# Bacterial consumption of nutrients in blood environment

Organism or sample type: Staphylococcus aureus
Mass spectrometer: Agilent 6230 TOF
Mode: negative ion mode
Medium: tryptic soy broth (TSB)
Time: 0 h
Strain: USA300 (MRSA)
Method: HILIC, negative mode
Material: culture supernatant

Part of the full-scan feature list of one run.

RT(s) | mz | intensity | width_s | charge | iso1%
298 | 134.865 | 2.3e5 | 5 | - | -
298 | 516.338 | 2.3e5 | 5 | 1 | 31
298 | 489.266 | 2.2e5 | 5 | - | -
298 | 132.867 | 2.1e5 | 6 | - | -
298 | 431.283 | 1.4e5 | 5 | 1 | 21
298 | 417.268 | 1.1e5 | 8 | - | -
298 | 385.172 | 6.9e4 | 6 | - | -
298 | 449.244 | 6.8e4 | 7 | - | -
298 | 776.453 | 5.8e4 | 6 | 1 | 46
298 | 603.264 | 5.7e4 | 6 | - | -
299 | 136.862 | 8.3e4 | 6 | - | -
299 | 370.151 | 7.0e4 | 8 | - | -
300 | 328.044 | 2.3e5 | 6 | - | -
300 | 263.115 | 1.3e5 | 6 | - | -
300 | 372.212 | 1.3e5 | 8 | - | -
300 | 277.086 | 1.3e5 | 20 | - | -
300 | 615.230 | 8.3e4 | 7 | - | -
301 | 281.090 | 4.6e5 | 9 | 1 | 14
301 | 223.084 | 3.4e5 | 8 | 1 | 11
301 | 326.206 | 1.7e5 | 10 | 1 | 19
301 | 352.165 | 1.6e5 | 10 | 1 | 18
301 | 532.299 | 1.2e5 | 18 | 1 | 31
301 | 380.185 | 9.9e4 | 7 | - | -
301 | 574.167 | 9.2e4 | 7 | 1 | 28
301 | 588.183 | 6.6e4 | 7 | - | -
301 | 287.084 | 6.3e4 | 4 | - | -
302 | 328.115 | 3.3e5 | 13 | - | -
302 | 187.107 | 3.1e5 | 10 | 1 | 11
302 | 358.195 | 2.9e5 | 20 | 1 | 22
302 | 633.325 | 2.7e5 | 18 | 1 | 40
302 | 362.182 | 2.5e5 | 8 | 1 | 26
302 | 219.079 | 1.5e5 | 9 | 1 | 15
302 | 301.101 | 1.2e5 | 16 | - | -
302 | 359.107 | 1.2e5 | 22 | - | -
302 | 330.114 | 1.1e5 | 10 | - | -
302 | 749.353 | 8.2e4 | 7 | 1 | 41
302 | 406.135 | 7.7e4 | 12 | - | -
302 | 420.130 | 7.6e4 | 6 | - | -
302 | 474.287 | 6.7e4 | 15 | - | -
302 | 506.263 | 5.8e4 | 10 | - | -
303 | 245.113 | 1.7e6 | 20 | 1 | 13
303 | 366.178 | 5.2e5 | 9 | 1 | 19
303 | 231.131 | 4.1e5 | 12 | - | -
303 | 553.232 | 2.2e5 | 7 | 1 | 34
303 | 253.095 | 2.1e5 | 9 | 1 | 12
303 | 293.115 | 1.8e5 | 7 | - | -
303 | 295.106 | 1.6e5 | 7 | 1 | 16
303 | 292.141 | 1.5e5 | 14 | - | -
303 | 279.098 | 1.3e5 | 5 | - | -
303 | 378.172 | 1.1e5 | 5 | - | -
303 | 251.107 | 8.8e4 | 9 | - | -
303 | 440.199 | 6.5e4 | 9 | - | -
303 | 519.166 | 6.1e4 | 5 | - | -
304 | 473.208 | 2.9e5 | 18 | 1 | 27
304 | 330.189 | 2.7e5 | 11 | - | -
304 | 388.172 | 1.9e5 | 10 | - | -
304 | 374.156 | 1.8e5 | 14 | 1 | 20
304 | 311.038 | 8.0e4 | 5 | - | -
304 | 331.112 | 7.2e4 | 12 | - | -
304 | 393.190 | 6.6e4 | 19 | - | -
304 | 590.330 | 6.5e4 | 20 | - | -
305 | 132.029 | 6.6e5 | 11 | 1 | 5
305 | 146.045 | 5.6e5 | 8 | 1 | 6
305 | 517.215 | 1.5e5 | 6 | - | -
305 | 316.156 | 1.5e5 | 6 | 1 | 19
305 | 459.230 | 1.5e5 | 9 | 1 | 27
305 | 518.317 | 9.1e4 | 14 | - | -
305 | 433.232 | 7.6e4 | 5 | - | -
305 | 545.282 | 7.4e4 | 5 | - | -
305 | 477.252 | 7.1e4 | 8 | - | -
305 | 391.206 | 6.2e4 | 11 | - | -
306 | 602.283 | 1.6e5 | 6 | - | -
306 | 275.087 | 1.4e5 | 5 | 1 | 13
306 | 346.158 | 1.2e5 | 5 | - | -
306 | 261.072 | 1.0e5 | 5 | - | -
306 | 463.152 | 6.9e4 | 4 | - | -
306 | 603.299 | 6.1e4 | 4 | - | -
306 | 562.318 | 5.9e4 | 8 | 1 | 33
307 | 247.094 | 1.1e5 | 4 | - | -
307 | 449.257 | 9.5e4 | 5 | - | -
307 | 548.322 | 7.4e4 | 6 | - | -
308 | 435.242 | 1.2e5 | 6 | - | -
308 | 504.301 | 1.0e5 | 7 | - | -
309 | 405.232 | 8.8e4 | 7 | - | -
310 | 217.117 | 6.2e5 | 8 | 1 | 11
310 | 383.229 | 5.3e5 | 5 | 1 | 22
310 | 560.275 | 4.3e5 | 7 | 1 | 29
310 | 318.165 | 1.5e5 | 7 | 1 | 13
310 | 556.312 | 6.2e4 | 8 | - | -
311 | 173.092 | 2.0e5 | 3 | - | -
311 | 203.102 | 1.7e5 | 5 | - | -
311 | 134.046 | 1.3e5 | 4 | - | -
311 | 244.129 | 1.1e5 | 4 | - | -
311 | 180.051 | 9.8e4 | 4 | - | -
311 | 258.144 | 7.6e4 | 5 | - | -
311 | 288.155 | 7.5e4 | 4 | - | -
311 | 213.123 | 6.7e4 | 4 | - | -
312 | 214.032 | 5.9e4 | 4 | - | -
315 | 792.859 | 1.0e5 | 43 | 1 | 15
315 | 860.846 | 7.4e4 | 42 | 1 | 16
315 | 928.833 | 6.2e4 | 40 | 1 | 17
316 | 724.871 | 1.2e5 | 44 | 1 | 13
318 | 248.959 | 1.1e6 | 9 | 1 | 5
318 | 180.972 | 9.2e5 | 9 | 1 | 4
318 | 316.947 | 7.8e5 | 7 | 1 | 7
318 | 384.934 | 5.4e5 | 8 | 1 | 7
318 | 452.922 | 3.1e5 | 9 | 1 | 9
318 | 520.909 | 2.6e5 | 43 | 1 | 9
318 | 588.896 | 2.0e5 | 41 | 1 | 12
318 | 656.884 | 1.5e5 | 47 | 1 | 13
318 | 184.058 | 1.2e5 | 5 | 1 | 8
318 | 252.045 | 7.4e4 | 6 | - | -
328 | 549.166 | 9.1e4 | 12 | 1 | 26
349 | 132.922 | 7.2e4 | 96 | - | -
358 | 189.087 | 7.1e4 | 12 | 1 | 13
365 | 389.999 | 6.3e4 | 20 | 1 | 11
367 | 322.012 | 9.5e4 | 19 | 1 | 10
367 | 229.079 | 7.6e4 | 16 | - | -
368 | 118.050 | 8.1e5 | 17 | - | -
368 | 186.037 | 7.8e5 | 18 | 1 | 7
368 | 254.024 | 3.1e5 | 19 | 1 | 8
368 | 259.090 | 2.7e5 | 14 | - | -
370 | 260.122 | 7.7e4 | 20 | - | -
373 | 225.060 | 6.5e4 | 72 | - | -
374 | 112.039 | 6.9e4 | 75 | - | -
386 | 172.021 | 3.9e5 | 19 | 1 | 5
386 | 104.034 | 2.9e5 | 20 | 1 | 4
387 | 231.058 | 1.1e5 | 14 | 1 | 10
388 | 240.008 | 1.5e5 | 19 | 1 | 7
389 | 135.970 | 1.2e5 | 76 | - | -
400 | 791.489 | 2.4e5 | 16 | 1 | 44
401 | 723.501 | 4.0e5 | 15 | 1 | 45
401 | 713.472 | 3.6e5 | 16 | 1 | 44
414 | 144.922 | 1.5e5 | 52 | - | -
419 | 175.071 | 1.5e5 | 14 | 1 | 9
423 | 319.161 | 7.5e5 | 6 | 1 | 16
423 | 387.148 | 4.3e5 | 7 | 1 | 16
423 | 273.155 | 9.9e4 | 6 | 1 | 15
423 | 309.132 | 9.5e4 | 7 | 1 | 15
429 | 128.958 | 3.3e5 | 105 | - | -
439 | 215.006 | 5.8e4 | 16 | 1 | 10
440 | 199.032 | 5.9e4 | 17 | 1 | 10
441 | 131.045 | 1.5e5 | 16 | 1 | 7
451 | 711.219 | 1.2e5 | 9 | 1 | 27
451 | 795.180 | 7.2e4 | 11 | 1 | 31
468 | 196.945 | 8.9e4 | 119 | - | -
486 | 966.000 | 5.0e5 | 208 | - | -
494 | 216.933 | 6.4e4 | 63 | - | -
495 | 967.003 | 1.1e5 | 206 | - | -
521 | 174.087 | 7.4e4 | 14 | 1 | 9
524 | 949.669 | 1.1e5 | 14 | 1 | 62
524 | 1017.657 | 7.0e4 | 14 | 1 | 59
525 | 298.150 | 1.2e5 | 31 | 1 | 17
525 | 939.640 | 1.0e5 | 13 | 1 | 53
525 | 112.039 | 6.7e4 | 106 | - | -
526 | 264.933 | 8.0e4 | 99 | - | -
529 | 366.138 | 7.6e4 | 35 | - | -
536 | 119.035 | 1.7e5 | 107 | 1 | 9
540 | 279.108 | 1.3e5 | 35 | 1 | 16
540 | 242.113 | 9.4e4 | 23 | 1 | 13
540 | 233.099 | 6.2e4 | 38 | 1 | 17
541 | 180.971 | 1.4e5 | 62 | - | -
543 | 214.047 | 1.7e5 | 11 | - | -
549 | 403.182 | 1.3e5 | 16 | 1 | 23
550 | 162.076 | 8.3e4 | 12 | 1 | 7
552 | 499.251 | 5.9e4 | 11 | 1 | 27
553 | 164.037 | 1.0e5 | 11 | 1 | 9
555 | 543.277 | 2.9e5 | 11 | 1 | 27
558 | 506.235 | 1.5e5 | 10 | 1 | 29
558 | 542.212 | 7.5e4 | 10 | - | -
562 | 317.145 | 7.2e5 | 9 | 1 | 15
563 | 353.122 | 1.1e5 | 10 | 1 | 17
568 | 295.077 | 6.7e4 | 7 | - | -
569 | 303.129 | 1.1e5 | 9 | 1 | 16
570 | 265.093 | 6.6e5 | 9 | 1 | 14
570 | 586.283 | 2.8e5 | 10 | 1 | 30
570 | 301.069 | 2.1e5 | 8 | 1 | 13
570 | 339.106 | 1.9e5 | 8 | 1 | 16
570 | 379.086 | 1.8e5 | 7 | 1 | 16
570 | 613.265 | 1.4e5 | 10 | 1 | 33
570 | 503.192 | 9.3e4 | 7 | 1 | 25
570 | 541.228 | 5.9e4 | 7 | 1 | 31
575 | 292.105 | 1.4e5 | 10 | - | -
575 | 256.129 | 1.1e5 | 10 | 1 | 14
576 | 559.235 | 1.1e5 | 12 | 1 | 28
577 | 355.101 | 2.2e5 | 11 | 1 | 17
577 | 319.125 | 2.2e5 | 10 | 1 | 16
577 | 557.223 | 1.0e5 | 11 | 1 | 23
581 | 321.080 | 1.5e5 | 21 | - | -
582 | 549.215 | 1.3e5 | 9 | 1 | 27
583 | 243.064 | 8.9e4 | 18 | 1 | 15
586 | 269.080 | 9.3e5 | 27 | 1 | 16
586 | 237.090 | 5.8e5 | 112 | 1 | 11
586 | 237.983 | 1.1e5 | 121 | - | -
588 | 471.202 | 3.7e5 | 28 | 1 | 24
588 | 1077.593 | 9.7e4 | 15 | 1 | 65
588 | 233.100 | 8.0e4 | 26 | - | -
591 | 347.097 | 1.9e6 | 33 | 1 | 17
592 | 279.108 | 2.2e5 | 20 | 1 | 16
592 | 296.098 | 1.3e5 | 33 | - | -
